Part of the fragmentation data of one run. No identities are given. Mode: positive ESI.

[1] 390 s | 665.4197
57.0718[76]
89.0605[313]
162.0891[60]
183.0646[100]
204.8895[92]
335.1483[65]
335.2112[999]
336.2139[411]
605.2972[109]
648.4202[56]

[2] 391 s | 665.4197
89.0589[129]
163.0947[106]
235.1129[151]
309.1885[73]
335.2119[999]
336.2187[290]
436.1492[132]
466.8119[111]
649.3648[79]
665.4217[606]

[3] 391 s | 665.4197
64.9764[92]
87.0442[53]
113.0610[135]
124.0806[94]
162.0897[288]
331.2121[129]
335.2130[999]
336.2163[418]
399.9303[81]
531.1083[159]

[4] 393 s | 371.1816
89.0592[566]
134.0940[398]
186.0624[263]
231.1768[265]
243.8660[303]
304.0595[563]
328.2004[265]
353.1730[879]
353.2344[214]
371.1849[999]

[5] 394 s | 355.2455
139.0351[127]
178.1288[120]
185.1318[113]
203.0531[176]
212.2005[206]
281.1911[83]
296.8933[166]
309.1878[179]
312.2628[96]
355.2450[999]

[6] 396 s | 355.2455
124.0798[552]
133.0871[541]
201.0474[405]
267.1774[413]
296.1077[394]
328.2012[384]
329.2137[528]
331.2145[478]
339.7972[481]
355.2449[999]

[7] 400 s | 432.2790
89.0584[999]
134.0882[524]
257.2262[727]
341.1366[264]
342.8314[188]
354.9608[223]
369.1756[258]
372.2240[167]
373.1699[207]
405.2611[358]

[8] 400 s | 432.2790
57.0345[758]
77.0191[336]
89.0595[999]
131.0004[850]
166.9989[470]
215.1272[347]
226.1205[413]
372.2513[229]
377.1923[171]
378.2899[207]

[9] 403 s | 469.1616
51.0051[321]
67.0150[222]
89.0591[999]
121.0608[314]
313.1165[324]
324.8928[430]
349.1609[374]
355.1922[216]
357.1820[542]
396.7315[506]

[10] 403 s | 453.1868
88.0388[47]
89.1100[83]
103.0417[38]
163.1000[64]
299.0094[40]
319.1145[172]
331.2178[33]
341.0100[127]
382.8163[47]
453.1887[999]

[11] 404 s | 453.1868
83.0849[999]
83.1056[53]
112.0755[608]
278.8166[482]
374.1135[178]

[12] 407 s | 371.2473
155.0842[19]
158.0974[110]
171.1042[22]
173.1057[21]
177.0873[19]
211.1484[18]
283.2080[31]
327.1937[20]
329.2137[25]
371.2497[999]

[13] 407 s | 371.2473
158.0969[999]
159.0997[180]
185.1176[51]
198.1293[61]
325.1702[125]
326.1784[97]
327.1852[59]

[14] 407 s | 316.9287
88.0215[999]
123.1172[50]
159.1194[66]
187.1454[62]
199.0922[102]
213.1642[101]
215.1064[54]
231.2093[54]
255.1745[58]
274.1893[56]

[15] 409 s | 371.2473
158.0973[999]
159.0998[194]
198.1272[45]
341.2017[170]

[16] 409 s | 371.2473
91.0546[47]
129.0705[63]
143.0717[66]
157.0857[42]
158.0972[999]
159.0999[115]
171.0986[49]
184.1115[117]
325.1681[40]
326.1783[132]

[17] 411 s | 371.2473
89.0586[278]
103.0376[230]
129.0543[260]
145.1023[361]
223.1184[172]
283.2062[999]
285.1887[193]
346.1772[357]
355.1834[316]
371.2476[818]

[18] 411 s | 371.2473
83.0864[139]
84.9589[174]
114.0693[168]
133.0671[129]
158.0961[999]
186.0685[189]
211.1135[173]
268.1805[151]
341.2039[237]
355.2171[111]

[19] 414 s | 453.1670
64.9776[435]
79.0536[893]
128.0612[882]
161.0046[278]
178.9315[398]
201.0423[999]
208.0901[932]
279.1879[599]
306.1050[481]
370.8325[206]

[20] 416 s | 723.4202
108.9900[246]
199.1260[138]
343.1934[49]
573.2964[189]
597.1186[192]
624.9307[98]
683.0536[53]
690.9885[251]
706.3815[126]
723.4214[999]

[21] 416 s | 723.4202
89.0600[216]
126.9465[250]
179.1078[254]
188.1089[259]
251.1101[429]
267.1776[196]
334.1777[214]
341.1743[196]
371.2443[266]
723.4204[999]

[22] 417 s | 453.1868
64.9774[224]
149.0422[239]
175.0772[227]
257.2291[347]
337.8236[134]
362.1131[160]
371.1333[332]
435.1483[191]
445.2318[156]
453.1908[999]

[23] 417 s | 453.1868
58.9605[379]
163.0369[225]
217.0283[522]
294.1256[193]
299.0490[278]
347.1852[618]
355.1785[223]
369.0578[999]
437.2459[302]
438.3727[224]

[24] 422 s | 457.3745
89.0593[336]
133.0841[544]
175.1210[220]
344.8810[287]
352.9297[326]
368.0562[388]
399.1442[178]
412.1440[177]
414.2124[221]
457.3758[999]

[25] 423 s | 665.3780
89.0616[237]
109.0621[328]
214.1224[174]
397.1968[185]
473.2352[128]
497.2776[188]
647.3688[471]
648.3680[246]
649.3793[190]
665.3774[999]

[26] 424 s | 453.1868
69.0677[523]
88.0480[819]
134.0898[757]
155.1437[421]
226.1440[669]
294.2763[738]
322.9173[502]
413.8065[562]
435.2217[442]
453.1887[999]

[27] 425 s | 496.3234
177.1107[265]
203.1082[23]
253.1624[265]
366.3008[213]
393.1394[85]
415.1769[187]
439.1143[110]
441.5260[42]
459.1317[202]
496.3230[999]

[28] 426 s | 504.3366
103.0400[132]
119.0866[93]
131.0709[85]
133.0855[125]
165.1282[128]
174.1287[999]
175.1312[261]
331.2139[185]
419.2131[83]
504.3372[166]

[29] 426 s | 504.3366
87.0434[103]
89.0609[109]
132.0799[114]
174.1271[999]
175.1308[124]
307.2179[74]
331.2197[57]
407.2464[87]
419.2144[78]
461.2861[64]

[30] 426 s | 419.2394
53.0387[338]
144.0826[301]
152.1454[391]
155.0873[113]
156.0954[999]
183.0134[382]
198.1283[250]
199.1378[582]
251.1814[84]
300.1811[147]

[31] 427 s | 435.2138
217.0506[355]
262.1486[501]
331.2232[168]
333.1364[323]
363.1139[131]
390.1671[154]
393.1841[310]
419.2061[659]
421.2981[149]
435.2170[999]

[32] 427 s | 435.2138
67.0051[621]
125.0736[151]
186.1275[999]
198.1260[224]
232.9265[152]
258.1653[339]
272.1668[318]
273.1867[382]
337.1250[206]
338.1522[225]

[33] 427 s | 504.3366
119.0673[117]
174.1271[999]
175.1276[220]
176.0813[157]
235.1167[144]
252.1521[160]
325.0310[119]
355.1887[99]
445.8046[99]
504.3352[371]

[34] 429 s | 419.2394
70.0733[999]
140.9173[546]
151.0729[951]
161.0991[179]
187.1117[240]
289.1233[507]
371.1607[50]
379.2224[153]

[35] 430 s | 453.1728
85.0263[324]
89.0593[999]
135.0790[334]
175.0624[367]
184.0723[201]
189.0456[578]
219.0941[871]
237.1580[520]
325.1074[963]
396.2550[417]

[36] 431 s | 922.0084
51.0044[135]
238.9539[200]
239.9603[148]
451.9586[105]
453.9426[139]
563.9662[183]
677.9727[160]
789.9982[240]
790.9965[111]
922.0109[999]

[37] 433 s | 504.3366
62.9823[50]
103.0374[42]
118.0639[65]
132.0812[110]
135.0797[56]
174.1277[999]
175.1322[218]
331.2208[98]
358.6541[63]
489.2699[64]

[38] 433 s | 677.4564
132.0799[45]
174.1278[999]
175.1315[159]
347.2490[175]
348.2517[71]

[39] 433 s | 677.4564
132.0804[141]
145.0869[45]
174.1281[999]
175.1307[123]
347.2494[47]

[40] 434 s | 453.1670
83.0848[999]
127.1111[793]
155.0878[645]
210.1449[312]
351.0836[292]
365.0256[263]
372.0971[300]
374.2783[325]
387.0211[370]
421.2370[332]

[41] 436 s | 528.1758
158.0972[49]
170.0963[37]
174.1263[31]
180.9042[51]
198.1264[46]
267.0955[21]
315.1853[39]
330.2125[69]
464.2076[29]
528.1769[999]

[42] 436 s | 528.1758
137.0968[141]
158.0974[224]
196.0193[114]
198.1233[147]
265.1058[130]
313.1685[157]
315.1844[999]
316.1885[391]
317.1894[154]
331.2126[112]

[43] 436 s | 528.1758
136.0202[404]
149.0300[285]
158.0968[999]
170.0965[323]
174.8255[251]
187.0434[413]
286.1487[347]
299.1555[322]
313.1691[617]
315.1854[476]

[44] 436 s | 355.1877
150.0279[131]
151.0770[137]
157.1022[91]
175.1131[185]
311.1957[159]
312.2050[66]
337.1767[89]
339.1899[122]
340.1956[118]
355.1882[999]

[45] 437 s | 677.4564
174.1277[999]
174.1917[62]
175.1306[128]
279.1385[69]
331.2198[59]
347.2463[190]
371.2498[231]
400.2180[60]
504.2934[79]
505.3386[79]

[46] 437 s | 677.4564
132.0794[87]
174.1276[999]
175.1338[114]
347.2474[170]
348.2480[79]
349.2517[58]
573.3060[70]

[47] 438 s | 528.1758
152.0553[418]
235.1141[131]
299.1836[413]
323.8117[381]
375.1021[298]
441.8059[646]
460.1664[625]
472.1175[121]
515.2460[83]
528.1776[999]

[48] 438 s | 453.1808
83.0844[304]
157.0844[999]
201.0914[549]
205.1168[150]
267.0304[511]
275.9886[638]
300.1588[610]
310.2163[170]
369.1697[225]

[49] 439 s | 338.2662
89.0590[75]
136.0854[22]
204.8891[31]
242.1758[49]
245.1324[39]
261.1357[44]
274.2111[20]
285.8999[45]
298.0969[80]
338.2681[999]

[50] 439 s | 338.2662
134.9884[756]
144.0812[931]
155.0840[625]
159.0993[487]
161.9355[417]
176.8887[999]
207.1150[587]
208.0847[421]
248.0141[463]
256.1096[491]

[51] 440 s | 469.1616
131.0830[419]
133.0874[477]
223.0418[447]
236.1178[999]
359.2134[90]
373.1507[352]
433.2051[219]
451.1759[159]

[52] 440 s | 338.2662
72.0798[782]
83.0222[999]
91.0518[521]
125.0937[744]
132.0634[848]
155.0851[783]
165.0704[626]
174.1253[653]
248.1220[290]
261.1642[232]

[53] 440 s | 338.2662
77.0387[315]
115.0542[466]
121.0639[634]
129.0690[800]
153.0685[250]
158.0966[999]
172.9319[977]

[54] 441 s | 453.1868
81.0687[814]
107.0873[999]
113.0720[434]
210.1854[456]
211.1463[650]
266.1801[243]
281.0906[572]
301.1665[759]
301.1897[557]
307.8131[337]

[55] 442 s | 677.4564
174.1278[999]
175.1309[151]
347.2473[248]
348.2526[58]

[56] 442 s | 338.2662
81.0708[174]
89.0585[199]
121.0994[92]
161.1306[104]
174.0998[116]
231.9647[107]
240.1420[152]
277.1983[103]
320.8841[192]
338.2668[999]

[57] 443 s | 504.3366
103.0393[216]
117.0533[181]
132.0828[114]
174.1282[999]
175.1315[749]
277.0793[185]
389.1972[169]
439.1063[101]
464.8954[190]
504.3342[152]

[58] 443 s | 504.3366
89.0593[200]
132.0799[161]
174.1282[999]
175.1315[195]
255.1846[87]
331.2175[138]
361.0821[56]
375.1876[77]
378.2302[96]
489.2831[150]

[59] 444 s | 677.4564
174.1282[999]
175.1317[131]
347.2489[374]
348.2512[132]
349.2542[44]
504.3380[61]
505.3405[99]
677.4520[64]

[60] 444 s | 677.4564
90.0474[40]
132.0823[46]
174.1281[999]
175.1329[186]
347.2495[200]
348.2531[115]

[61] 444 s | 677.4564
91.0555[44]
132.0822[150]
144.0793[40]
159.1034[144]
174.1281[999]
175.1321[80]
347.2439[48]
348.2514[47]

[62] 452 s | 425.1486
135.1155[470]
155.1050[637]
184.1338[217]
308.0340[110]
323.2347[455]
368.1602[306]
387.0249[83]
387.1493[158]
399.7478[276]
425.1509[999]

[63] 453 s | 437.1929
59.0509[625]
69.0705[999]
93.0689[458]
158.0975[576]
174.1273[545]
186.1261[681]
211.1461[667]
273.1917[895]
274.0466[638]
331.2193[515]

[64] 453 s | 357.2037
292.9671[47]
313.2163[53]
326.1107[63]
339.1958[912]
340.1993[145]
341.2028[68]
357.2062[999]

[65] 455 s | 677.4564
174.1282[999]
175.1306[154]
347.2501[290]
348.2527[108]
504.3387[69]

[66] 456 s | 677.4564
174.1282[999]
175.1309[124]
347.2478[261]
348.2513[79]

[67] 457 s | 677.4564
174.1274[999]
175.1321[116]
347.2480[208]
348.2512[54]
504.3380[62]

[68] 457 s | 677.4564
174.1278[999]
175.1314[220]
347.2495[217]
348.2536[83]

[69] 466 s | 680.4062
165.0101[680]
207.0829[711]
238.0793[195]
251.0707[218]
252.0776[755]
451.3181[645]
453.3213[289]
575.3295[566]
593.3351[999]
594.3388[489]

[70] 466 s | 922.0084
80.9492[88]
117.0903[147]
216.9553[29]
334.2160[14]
618.3677[39]
677.9811[30]
789.9784[32]
808.0099[51]
870.2640[22]
922.0125[999]

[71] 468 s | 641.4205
72.0796[82]
73.0627[146]
111.0418[131]
133.0845[110]
174.1277[999]
175.1293[153]
277.0964[87]
292.0877[102]
347.2508[274]
483.0779[100]

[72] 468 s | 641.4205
58.9603[118]
106.0675[70]
116.0696[97]
174.1283[999]
175.1317[389]
318.0142[97]
347.2483[92]
375.1952[51]
512.2548[180]
561.2457[94]

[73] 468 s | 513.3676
89.0588[661]
100.1134[999]
117.0916[326]
121.1027[302]
161.1084[468]
196.1032[376]
207.1776[625]
240.9954[367]
370.1771[283]
497.0860[381]

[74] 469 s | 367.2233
89.0609[107]
133.0865[25]
164.9197[32]
224.1390[54]
239.0696[61]
325.2142[68]
337.1811[51]
351.1912[14]
353.2187[17]
367.2238[999]

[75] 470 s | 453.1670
85.1002[50]
135.1151[50]
171.1356[87]
265.1891[35]
359.2778[28]
372.7951[52]
388.8173[40]
425.2663[35]
436.1711[37]
453.1678[999]

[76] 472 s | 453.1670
89.0588[742]
110.1051[999]
125.1323[996]
171.1348[258]
180.1003[301]
205.0769[294]
210.1401[446]
269.1528[182]
281.1886[305]
331.1728[506]

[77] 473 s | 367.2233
57.0698[45]
227.1435[29]
239.0649[41]
254.8956[54]
261.1072[67]
325.1725[35]
342.2093[22]
348.8439[57]
351.1893[28]
367.2235[999]

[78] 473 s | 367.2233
59.0600[293]
69.0324[182]
108.9747[130]
112.9744[196]
131.0845[312]
166.0772[390]
197.1242[447]
199.1101[999]
323.1580[256]
353.2115[319]

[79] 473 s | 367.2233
81.0700[396]
107.0837[361]
129.0688[305]
141.0686[624]
143.0864[724]
156.0932[999]
167.0949[303]
208.0849[588]
209.0929[459]
277.0830[736]

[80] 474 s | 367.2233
70.0647[115]
165.0496[221]
165.0938[124]
239.0999[123]
321.1763[163]
332.1992[119]
338.8852[106]
349.1749[157]
353.2097[141]
367.2241[999]

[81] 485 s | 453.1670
228.1992[158]
283.9254[210]
289.1777[109]
311.2013[118]
387.1961[189]
389.2091[117]
406.7333[137]
426.1913[117]
436.3067[142]
453.1657[999]

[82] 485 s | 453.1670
89.0618[504]
105.0711[122]
147.0799[691]
205.8205[180]
245.0989[167]
262.1287[999]
329.1145[134]
365.8301[185]
370.0692[301]
418.1790[105]

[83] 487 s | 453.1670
111.1153[79]
169.1053[30]
174.1329[87]
327.1158[117]
370.1180[36]
372.1521[112]
383.2004[60]
394.1900[129]
414.8160[122]
453.1686[999]

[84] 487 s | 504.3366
131.0716[41]
175.1286[104]
184.0728[28]
283.1416[19]
342.9567[26]
383.1879[21]
411.2948[25]
418.0810[28]
498.3244[28]
504.3385[999]

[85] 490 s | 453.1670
85.0640[26]
89.0588[14]
109.1017[15]
133.0880[37]
227.0828[17]
232.0151[22]
266.1917[15]
309.2591[14]
374.1728[26]
453.1666[999]

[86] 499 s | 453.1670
102.1093[326]
138.1088[68]
159.1351[87]
161.1081[124]
265.1957[125]
295.2831[57]
398.0979[73]
407.1534[76]
423.3181[66]
453.1701[999]

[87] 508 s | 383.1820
57.0686[209]
84.9592[142]
103.0390[162]
177.1284[152]
205.8199[149]
252.1833[128]
276.1663[76]
339.1600[134]
342.2024[91]
383.1828[999]

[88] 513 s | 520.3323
60.0809[194]
86.0969[307]
125.0007[150]
184.0736[999]
185.0762[66]
186.0784[53]

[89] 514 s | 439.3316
67.0547[81]
81.0705[370]
89.0591[142]
95.0843[209]
125.0954[94]
133.0847[109]
161.1069[999]
162.1056[88]
181.1194[88]
439.3365[83]

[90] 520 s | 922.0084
147.1204[43]
321.9226[46]
420.2740[34]
649.0814[34]
657.9767[22]
772.9109[83]
790.0109[50]
922.0064[999]

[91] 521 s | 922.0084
236.9532[194]
321.9304[172]
342.9127[300]
433.9439[216]
453.9547[210]
563.9579[240]
677.9705[866]
678.9745[332]
789.9807[388]
922.0060[999]

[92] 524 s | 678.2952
104.1068[389]
174.1256[75]
175.1311[62]
177.1110[89]
372.2497[48]
542.3209[999]
543.3270[305]
544.3315[149]

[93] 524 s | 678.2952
86.0968[404]
97.1033[79]
104.1080[999]
146.9827[213]
174.1284[102]
175.1287[96]
185.0898[91]
338.2806[77]
483.2487[657]
486.2558[86]

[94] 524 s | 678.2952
71.0860[116]
86.0969[480]
87.0993[123]
95.0863[129]
102.0444[185]
104.1076[999]
133.0882[215]
146.9807[196]
174.1304[177]
175.1317[172]

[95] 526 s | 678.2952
70.0637[153]
103.0393[222]
104.1080[999]
146.9802[280]
148.9857[193]
174.1267[850]
361.1516[185]
483.2475[473]
484.2513[305]
542.3171[165]

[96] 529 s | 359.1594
62.9811[715]
121.0682[373]
133.0994[607]
160.8613[569]
183.0792[944]
195.0768[999]
196.0821[599]
198.1042[485]

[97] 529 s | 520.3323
86.0958[81]
89.0605[124]
90.0629[71]
104.1068[588]
133.0848[115]
134.0918[66]
184.0735[999]
221.1410[62]
502.3354[131]
520.3392[484]

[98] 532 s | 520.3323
89.0605[993]
104.1062[222]
133.0865[949]
177.1121[213]
184.0723[902]
190.1032[163]
359.2469[207]
502.3333[390]
503.3110[283]
520.3392[999]

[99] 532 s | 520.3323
86.0968[516]
89.0582[999]
104.1074[230]
109.0622[249]
133.0846[275]
184.0726[449]
331.2200[358]
341.2014[95]
387.0597[120]
505.3091[191]

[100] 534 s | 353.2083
78.9854[853]
128.0620[999]
136.0992[351]
140.9196[482]
229.1030[444]
246.0363[737]
249.1318[520]
250.0626[370]
262.0957[371]
275.0699[500]

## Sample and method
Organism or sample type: Tolypocladium inflatum
Acquired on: 6545 Q-TOF LC/MS
Preparation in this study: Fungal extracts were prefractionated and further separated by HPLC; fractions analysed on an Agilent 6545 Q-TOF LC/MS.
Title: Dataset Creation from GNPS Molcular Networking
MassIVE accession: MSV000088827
